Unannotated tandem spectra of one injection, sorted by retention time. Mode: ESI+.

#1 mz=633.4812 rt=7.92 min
m/z 121.097, 79; 132.979, 79; 178.110, 84; 191.143, 67; 194.138, 62; 204.956, 79; 232.007, 92; 236.127, 75; 236.148, 71; 237.106, 69; 251.124, 74; 263.088, 69; 264.148, 72; 293.177, 66; 305.199, 62; 321.154, 72; 337.727, 79; 340.003, 67; 355.194, 72; 366.091, 64; 367.452, 75; 372.263, 75; 378.332, 80; 382.175, 72; 389.254, 67; 393.207, 79; 399.161, 67; 410.147, 85; 419.369, 64; 420.275, 71; 428.982, 72; 490.306, 66; 493.352, 80; 613.462, 64; 615.313, 66; 631.438, 100

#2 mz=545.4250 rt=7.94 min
m/z 97.098, 100; 113.058, 44; 121.099, 40; 145.019, 44; 181.117, 50; 193.047, 39; 205.113, 46; 213.102, 39; 215.103, 48; 219.212, 42; 229.150, 38; 238.076, 42; 263.126, 81; 275.155, 51; 291.115, 38; 293.174, 91; 293.242, 49; 311.186, 78; 331.266, 47; 335.158, 40; 344.243, 40; 359.272, 52; 361.160, 42; 361.379, 39; 374.176, 53; 377.744, 38; 425.160, 50; 433.329, 43; 442.806, 39; 444.374, 39; 455.431, 41; 458.375, 43; 470.976, 45; 490.275, 50; 538.339, 42; 543.345, 46

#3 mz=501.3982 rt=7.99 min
m/z 111.111, 58; 133.089, 63; 135.111, 64; 165.086, 100; 165.111, 52; 169.081, 52; 177.096, 54; 179.099, 51; 181.115, 52; 197.018, 51; 197.088, 53; 208.214, 53; 212.086, 48; 218.858, 70; 224.101, 48; 225.079, 49; 233.068, 52; 264.099, 62; 267.138, 57; 277.113, 49; 297.136, 51; 306.162, 72; 312.129, 51; 313.273, 53; 365.169, 62; 391.865, 52; 403.330, 68; 409.188, 58; 418.297, 53; 441.207, 65; 445.331, 53; 446.167, 49; 450.736, 54; 458.106, 58; 459.346, 53; 499.390, 52

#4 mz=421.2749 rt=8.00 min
m/z 109.102, 11; 119.085, 9; 131.989, 11; 135.075, 9; 137.128, 10; 149.022, 10; 149.129, 10; 149.815, 10; 151.072, 10; 153.053, 100; 154.058, 21; 165.085, 9; 171.135, 16; 185.080, 11; 191.178, 14; 235.090, 11; 248.101, 10; 249.112, 11; 271.928, 12; 273.184, 11; 281.173, 10; 293.179, 32; 296.149, 11; 309.130, 44; 310.131, 16; 311.188, 17; 313.206, 12; 329.189, 25; 335.131, 10; 338.220, 13; 348.079, 10; 372.239, 10; 383.221, 10; 419.216, 17; 419.272, 28; 419.307, 13

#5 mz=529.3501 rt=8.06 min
m/z 109.104, 50; 165.091, 61; 190.091, 62; 202.162, 75; 213.076, 57; 219.171, 49; 221.191, 49; 224.081, 47; 229.000, 47; 238.106, 77; 239.089, 53; 249.131, 47; 251.199, 50; 253.184, 73; 253.742, 52; 287.198, 90; 291.126, 55; 304.155, 47; 309.319, 48; 316.116, 49; 334.125, 72; 335.134, 48; 345.201, 51; 353.736, 65; 365.199, 84; 388.245, 71; 418.249, 79; 438.228, 53; 441.296, 54; 446.256, 60; 457.187, 49; 471.261, 61; 485.342, 63; 486.336, 100; 511.293, 52; 526.401, 49

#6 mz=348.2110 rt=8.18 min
m/z 98.073, 26; 107.086, 29; 119.083, 23; 127.008, 24; 140.104, 21; 150.088, 23; 150.950, 21; 163.112, 20; 165.080, 22; 179.144, 42; 186.113, 24; 186.137, 24; 197.040, 24; 199.026, 21; 211.046, 27; 219.175, 100; 240.070, 21; 247.168, 38; 255.141, 24; 259.128, 26; 275.191, 23; 281.186, 20; 283.139, 22; 283.206, 23; 289.133, 26; 291.230, 20; 294.218, 32; 302.177, 20; 303.184, 24; 307.152, 20; 308.192, 27; 316.228, 24; 317.140, 33; 335.149, 30; 335.174, 24; 346.273, 31

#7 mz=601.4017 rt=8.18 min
m/z 119.085, 32; 120.853, 31; 121.100, 56; 123.115, 35; 133.105, 48; 147.075, 29; 159.080, 29; 175.824, 31; 181.086, 31; 187.113, 31; 187.143, 35; 191.137, 32; 195.100, 35; 227.144, 36; 231.088, 36; 239.086, 41; 278.144, 37; 279.086, 42; 280.091, 31; 286.302, 45; 289.145, 39; 292.124, 34; 292.226, 31; 297.093, 50; 323.186, 58; 324.189, 30; 335.213, 100; 378.331, 33; 409.266, 95; 421.260, 36; 422.254, 45; 521.397, 51; 543.378, 38; 553.334, 34; 572.401, 42; 599.424, 39

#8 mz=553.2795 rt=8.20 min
m/z 107.084, 56; 145.097, 63; 171.105, 62; 181.075, 90; 203.107, 56; 208.136, 70; 222.115, 56; 238.075, 56; 245.144, 63; 248.126, 62; 261.121, 69; 283.185, 73; 309.129, 59; 326.108, 56; 333.055, 77; 333.176, 58; 335.224, 97; 360.131, 69; 373.180, 66; 375.344, 55; 388.248, 68; 399.176, 66; 419.180, 77; 421.263, 58; 424.310, 59; 438.135, 58; 438.206, 61; 449.325, 58; 485.289, 55; 487.360, 58; 490.304, 69; 492.784, 58; 513.228, 76; 550.345, 100; 551.065, 55; 551.360, 89

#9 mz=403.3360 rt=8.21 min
m/z 107.047, 86; 109.062, 47; 113.041, 51; 123.117, 57; 125.058, 92; 126.061, 53; 127.076, 44; 136.041, 49; 137.093, 44; 142.054, 62; 149.083, 49; 151.082, 43; 156.072, 48; 169.082, 49; 170.123, 45; 174.970, 43; 197.085, 46; 200.081, 51; 218.152, 67; 227.123, 55; 231.049, 54; 239.096, 47; 247.005, 55; 253.142, 48; 260.132, 44; 277.702, 48; 296.916, 56; 314.214, 47; 317.191, 47; 335.214, 100; 337.236, 46; 369.196, 54; 380.110, 49; 394.149, 46; 400.393, 48; 401.293, 53

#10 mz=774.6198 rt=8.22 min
m/z 114.919, 3; 136.118, 5; 153.060, 3; 227.135, 3; 245.184, 3; 255.119, 3; 287.117, 3; 291.124, 3; 316.964, 4; 327.205, 3; 335.216, 5; 374.303, 3; 375.215, 3; 376.315, 25; 377.270, 3; 377.318, 14; 379.322, 3; 417.880, 3; 418.297, 4; 419.276, 4; 421.252, 100; 421.327, 3; 422.255, 18; 423.265, 8; 437.216, 3; 461.232, 3; 463.302, 3; 464.148, 3; 465.302, 3; 475.212, 3; 505.309, 3; 524.594, 3; 643.303, 3; 700.417, 3; 709.199, 3; 715.436, 4

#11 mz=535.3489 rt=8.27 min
m/z 121.097, 52; 123.044, 51; 177.123, 53; 195.065, 58; 205.204, 52; 210.075, 55; 213.080, 95; 213.102, 52; 214.078, 52; 217.122, 50; 224.117, 53; 225.089, 63; 245.076, 52; 251.049, 53; 277.143, 61; 281.187, 60; 282.146, 53; 289.210, 50; 306.250, 52; 309.179, 56; 318.176, 82; 335.216, 100; 338.203, 60; 363.174, 50; 365.195, 82; 395.761, 55; 401.351, 53; 405.184, 74; 423.192, 84; 425.201, 66; 477.391, 55; 479.263, 50; 491.312, 51; 497.279, 64; 533.289, 70; 533.342, 57

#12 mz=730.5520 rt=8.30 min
m/z 119.094, 7; 140.149, 6; 145.100, 6; 235.167, 7; 259.231, 7; 288.919, 7; 304.149, 6; 319.248, 6; 331.229, 8; 335.217, 25; 337.176, 8; 337.220, 10; 347.248, 6; 356.282, 7; 362.212, 6; 365.169, 6; 382.427, 7; 391.319, 6; 402.327, 6; 403.275, 6; 407.286, 7; 415.337, 7; 416.279, 19; 417.281, 22; 418.291, 100; 419.293, 48; 419.334, 6; 421.253, 50; 421.756, 6; 422.253, 14; 423.267, 6; 424.778, 6; 432.294, 7; 443.313, 6; 671.392, 7; 673.498, 7

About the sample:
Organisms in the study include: Acropora, Porites
Instrument: maXis
Transect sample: E
Setting: Vostok island
Extract: 70% methanol
Material: coral or algae tissue disc
Method: maXis qTOF positive mode
Study: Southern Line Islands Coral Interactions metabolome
